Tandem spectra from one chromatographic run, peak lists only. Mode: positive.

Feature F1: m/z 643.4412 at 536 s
m/z 117.096 intensité 100.0
m/z 133.091 intensité 56.9
m/z 175.139 intensité 86.0
m/z 177.119 intensité 46.4
m/z 389.254 intensité 48.6
m/z 447.296 intensité 73.6
m/z 505.337 intensité 49.9
m/z 563.378 intensité 51.2
m/z 640.089 intensité 64.5
m/z 640.415 intensité 82.4

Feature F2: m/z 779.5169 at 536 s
m/z 117.097 intensité 8.4
m/z 157.128 intensité 3.6
m/z 175.139 intensité 7.2
m/z 186.132 intensité 3.3
m/z 233.179 intensité 3.6
m/z 389.253 intensité 4.4
m/z 447.293 intensité 3.9
m/z 505.336 intensité 4.1
m/z 563.379 intensité 3.6
m/z 779.518 intensité 100.0

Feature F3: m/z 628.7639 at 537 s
m/z 117.096 intensité 100.0
m/z 133.091 intensité 54.3
m/z 175.138 intensité 55.4
m/z 389.256 intensité 56.3
m/z 447.293 intensité 48.6
m/z 505.340 intensité 58.8
m/z 625.410 intensité 96.6
m/z 625.746 intensité 82.4
m/z 626.076 intensité 61.0
m/z 626.413 intensité 51.6

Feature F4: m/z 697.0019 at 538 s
m/z 117.097 intensité 100.0
m/z 157.110 intensité 50.8
m/z 175.138 intensité 81.7
m/z 186.131 intensité 49.4
m/z 313.202 intensité 47.9
m/z 389.254 intensité 78.6
m/z 447.296 intensité 99.8
m/z 505.336 intensité 81.3
m/z 563.378 intensité 76.2
m/z 621.420 intensité 57.4

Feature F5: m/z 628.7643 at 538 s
m/z 89.067 intensité 54.7
m/z 99.087 intensité 48.1
m/z 117.098 intensité 100.0
m/z 133.091 intensité 57.9
m/z 175.138 intensité 71.7
m/z 177.118 intensité 45.4
m/z 389.252 intensité 61.2
m/z 447.299 intensité 63.5
m/z 505.335 intensité 57.0
m/z 625.408 intensité 68.6

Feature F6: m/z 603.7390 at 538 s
m/z 87.051 intensité 22.4
m/z 117.096 intensité 31.3
m/z 389.255 intensité 32.6
m/z 447.294 intensité 38.2
m/z 505.334 intensité 26.0
m/z 563.375 intensité 20.3
m/z 600.732 intensité 97.1
m/z 601.064 intensité 100.0
m/z 601.397 intensité 67.5
m/z 601.732 intensité 29.6

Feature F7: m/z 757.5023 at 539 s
m/z 117.096 intensité 7.8
m/z 157.127 intensité 4.4
m/z 175.138 intensité 6.5
m/z 233.178 intensité 5.3
m/z 389.251 intensité 5.0
m/z 447.296 intensité 4.3
m/z 505.333 intensité 5.6
m/z 563.359 intensité 3.8
m/z 737.484 intensité 4.6
m/z 757.503 intensité 100.0

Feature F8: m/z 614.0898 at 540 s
m/z 117.097 intensité 100.0
m/z 133.092 intensité 45.0
m/z 175.137 intensité 39.1
m/z 389.254 intensité 41.6
m/z 447.292 intensité 58.1
m/z 505.333 intensité 57.1
m/z 610.727 intensité 40.7
m/z 611.071 intensité 53.3
m/z 611.392 intensité 98.9
m/z 611.893 intensité 75.3

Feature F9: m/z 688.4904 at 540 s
m/z 115.082 intensité 42.3
m/z 117.097 intensité 100.0
m/z 133.091 intensité 33.2
m/z 175.139 intensité 84.5
m/z 233.177 intensité 39.9
m/z 389.252 intensité 53.1
m/z 447.294 intensité 60.1
m/z 505.338 intensité 53.3
m/z 563.375 intensité 39.3
m/z 621.420 intensité 35.0

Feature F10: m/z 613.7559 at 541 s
m/z 117.098 intensité 67.4
m/z 133.092 intensité 41.6
m/z 175.138 intensité 35.0
m/z 349.188 intensité 37.8
m/z 389.253 intensité 56.1
m/z 447.296 intensité 83.3
m/z 505.333 intensité 41.5
m/z 563.377 intensité 43.4
m/z 611.393 intensité 100.0
m/z 611.894 intensité 76.6

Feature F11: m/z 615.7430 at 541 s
m/z 117.097 intensité 12.1
m/z 133.092 intensité 7.4
m/z 175.138 intensité 7.1
m/z 313.201 intensité 7.3
m/z 349.186 intensité 5.8
m/z 389.252 intensité 10.6
m/z 447.291 intensité 13.2
m/z 505.333 intensité 11.4
m/z 563.374 intensité 10.4
m/z 615.742 intensité 100.0

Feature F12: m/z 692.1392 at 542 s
m/z 99.087 intensité 48.7
m/z 117.097 intensité 100.0
m/z 133.092 intensité 59.3
m/z 157.127 intensité 50.6
m/z 175.139 intensité 60.0
m/z 389.251 intensité 47.7
m/z 447.292 intensité 50.3
m/z 505.337 intensité 53.3
m/z 688.782 intensité 54.2
m/z 689.110 intensité 67.2

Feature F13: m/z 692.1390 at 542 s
m/z 89.067 intensité 53.1
m/z 99.088 intensité 63.5
m/z 117.098 intensité 100.0
m/z 133.092 intensité 57.0
m/z 175.137 intensité 55.7
m/z 177.117 intensité 60.5
m/z 447.291 intensité 61.6
m/z 505.337 intensité 55.7
m/z 688.779 intensité 63.1
m/z 689.117 intensité 52.0

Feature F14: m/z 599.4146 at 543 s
m/z 115.081 intensité 35.3
m/z 117.096 intensité 77.4
m/z 133.092 intensité 49.3
m/z 175.138 intensité 62.8
m/z 363.201 intensité 43.6
m/z 389.253 intensité 100.0
m/z 447.294 intensité 93.4
m/z 505.339 intensité 80.1
m/z 563.375 intensité 49.7
m/z 596.403 intensité 35.3

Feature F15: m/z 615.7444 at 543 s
m/z 117.096 intensité 10.4
m/z 133.092 intensité 7.1
m/z 175.139 intensité 6.3
m/z 349.186 intensité 6.4
m/z 389.253 intensité 13.5
m/z 447.294 intensité 17.0
m/z 476.298 intensité 6.0
m/z 505.336 intensité 11.2
m/z 563.374 intensité 7.3
m/z 615.742 intensité 100.0

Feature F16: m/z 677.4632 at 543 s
m/z 89.067 intensité 38.6
m/z 115.082 intensité 49.3
m/z 117.097 intensité 67.1
m/z 133.092 intensité 65.6
m/z 157.128 intensité 43.0
m/z 175.137 intensité 55.7
m/z 233.180 intensité 32.3
m/z 674.108 intensité 52.2
m/z 674.446 intensité 100.0
m/z 674.779 intensité 43.7

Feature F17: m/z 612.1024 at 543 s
m/z 117.097 intensité 59.6
m/z 175.138 intensité 33.4
m/z 313.202 intensité 23.9
m/z 349.184 intensité 24.4
m/z 389.250 intensité 68.3
m/z 447.294 intensité 64.5
m/z 505.333 intensité 64.9
m/z 563.377 intensité 37.4
m/z 610.065 intensité 100.0
m/z 610.396 intensité 91.8

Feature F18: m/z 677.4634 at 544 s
m/z 87.051 intensité 44.0
m/z 99.087 intensité 60.8
m/z 115.082 intensité 51.9
m/z 117.097 intensité 100.0
m/z 133.091 intensité 53.3
m/z 175.137 intensité 77.3
m/z 177.119 intensité 41.5
m/z 674.109 intensité 44.3
m/z 674.445 intensité 76.9
m/z 674.779 intensité 52.1

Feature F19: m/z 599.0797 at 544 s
m/z 117.097 intensité 94.3
m/z 175.138 intensité 74.6
m/z 313.201 intensité 47.5
m/z 389.253 intensité 82.2
m/z 421.242 intensité 43.5
m/z 447.295 intensité 100.0
m/z 505.335 intensité 80.1
m/z 563.378 intensité 76.0
m/z 595.374 intensité 47.0
m/z 596.386 intensité 46.4

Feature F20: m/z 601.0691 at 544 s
m/z 117.097 intensité 11.9
m/z 175.137 intensité 7.0
m/z 313.201 intensité 6.1
m/z 331.211 intensité 5.5
m/z 389.253 intensité 12.2
m/z 447.293 intensité 14.5
m/z 505.335 intensité 10.1
m/z 563.380 intensité 7.9
m/z 595.371 intensité 6.2
m/z 601.065 intensité 100.0

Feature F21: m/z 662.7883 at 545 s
m/z 89.066 intensité 55.0
m/z 117.097 intensité 87.5
m/z 133.091 intensité 86.7
m/z 175.141 intensité 68.0
m/z 177.117 intensité 59.3
m/z 447.295 intensité 40.2
m/z 579.373 intensité 40.3
m/z 659.432 intensité 100.0
m/z 659.767 intensité 82.4
m/z 660.105 intensité 56.9

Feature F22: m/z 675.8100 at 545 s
m/z 117.097 intensité 100.0
m/z 133.092 intensité 82.9
m/z 157.128 intensité 50.6
m/z 175.138 intensité 66.9
m/z 177.117 intensité 51.7
m/z 389.249 intensité 43.0
m/z 673.439 intensité 46.5
m/z 673.778 intensité 54.6
m/z 674.110 intensité 67.0
m/z 674.208 intensité 43.2

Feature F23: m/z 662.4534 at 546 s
m/z 89.067 intensité 41.1
m/z 99.086 intensité 53.8
m/z 115.081 intensité 41.7
m/z 117.097 intensité 100.0
m/z 133.092 intensité 80.2
m/z 157.129 intensité 40.4
m/z 175.139 intensité 57.9
m/z 177.118 intensité 39.5
m/z 659.437 intensité 93.6
m/z 659.765 intensité 69.6

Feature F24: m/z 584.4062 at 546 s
m/z 117.097 intensité 62.3
m/z 175.138 intensité 55.2
m/z 313.200 intensité 30.4
m/z 331.213 intensité 32.7
m/z 377.222 intensité 33.8
m/z 389.255 intensité 70.0
m/z 447.294 intensité 100.0
m/z 505.333 intensité 49.0
m/z 563.380 intensité 33.2
m/z 582.373 intensité 30.9

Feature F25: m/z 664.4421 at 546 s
m/z 117.097 intensité 14.5
m/z 133.090 intensité 6.6
m/z 175.139 intensité 7.4
m/z 177.119 intensité 5.1
m/z 389.254 intensité 7.2
m/z 447.292 intensité 7.2
m/z 505.335 intensité 6.7
m/z 563.378 intensité 6.3
m/z 662.409 intensité 5.1
m/z 664.440 intensité 100.0

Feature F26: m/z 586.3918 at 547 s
m/z 117.098 intensité 13.7
m/z 175.139 intensité 6.8
m/z 313.203 intensité 5.0
m/z 377.217 intensité 4.6
m/z 389.255 intensité 12.9
m/z 447.295 intensité 13.7
m/z 505.333 intensité 8.5
m/z 551.341 intensité 5.8
m/z 584.383 intensité 5.3
m/z 586.390 intensité 100.0

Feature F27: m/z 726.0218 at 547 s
m/z 99.087 intensité 38.2
m/z 117.097 intensité 100.0
m/z 175.139 intensité 71.4
m/z 389.253 intensité 70.5
m/z 447.296 intensité 74.9
m/z 505.336 intensité 72.3
m/z 563.378 intensité 53.5
m/z 621.421 intensité 46.5
m/z 722.809 intensité 35.4
m/z 723.140 intensité 45.4

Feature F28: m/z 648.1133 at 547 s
m/z 99.088 intensité 46.5
m/z 117.097 intensité 99.2
m/z 133.091 intensité 47.2
m/z 157.127 intensité 42.4
m/z 175.138 intensité 92.0
m/z 389.252 intensité 50.3
m/z 447.295 intensité 54.1
m/z 644.754 intensité 57.6
m/z 645.092 intensité 100.0
m/z 645.431 intensité 44.9

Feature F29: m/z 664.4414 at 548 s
m/z 117.097 intensité 9.6
m/z 133.092 intensité 6.4
m/z 175.138 intensité 8.2
m/z 389.254 intensité 9.6
m/z 447.297 intensité 10.3
m/z 462.281 intensité 6.0
m/z 505.337 intensité 7.3
m/z 563.376 intensité 6.2
m/z 621.421 intensité 5.1
m/z 664.440 intensité 100.0

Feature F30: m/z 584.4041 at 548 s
m/z 117.098 intensité 70.3
m/z 175.138 intensité 38.8
m/z 389.255 intensité 76.3
m/z 447.294 intensité 100.0
m/z 505.334 intensité 57.4
m/z 563.380 intensité 38.7
m/z 581.046 intensité 97.3
m/z 581.380 intensité 50.5
m/z 581.714 intensité 46.5
m/z 582.373 intensité 63.5

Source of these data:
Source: Mus musculus
MS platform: impact
Study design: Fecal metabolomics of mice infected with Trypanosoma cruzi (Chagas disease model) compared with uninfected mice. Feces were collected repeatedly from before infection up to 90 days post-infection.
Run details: method: LC-MS C18 positive ESI, maXis Impact; health: Chagas disease (infected); material: feces; extract: 50% methanol; latitude and longitude as deposited: 32.84 N, 117.26 W; treatment: Trypanosoma cruzi infection (CL+Luc); infection phase: post; time: day 10 post-infection
Keywords: Chagas, fecal, Trypanosoma cruzi
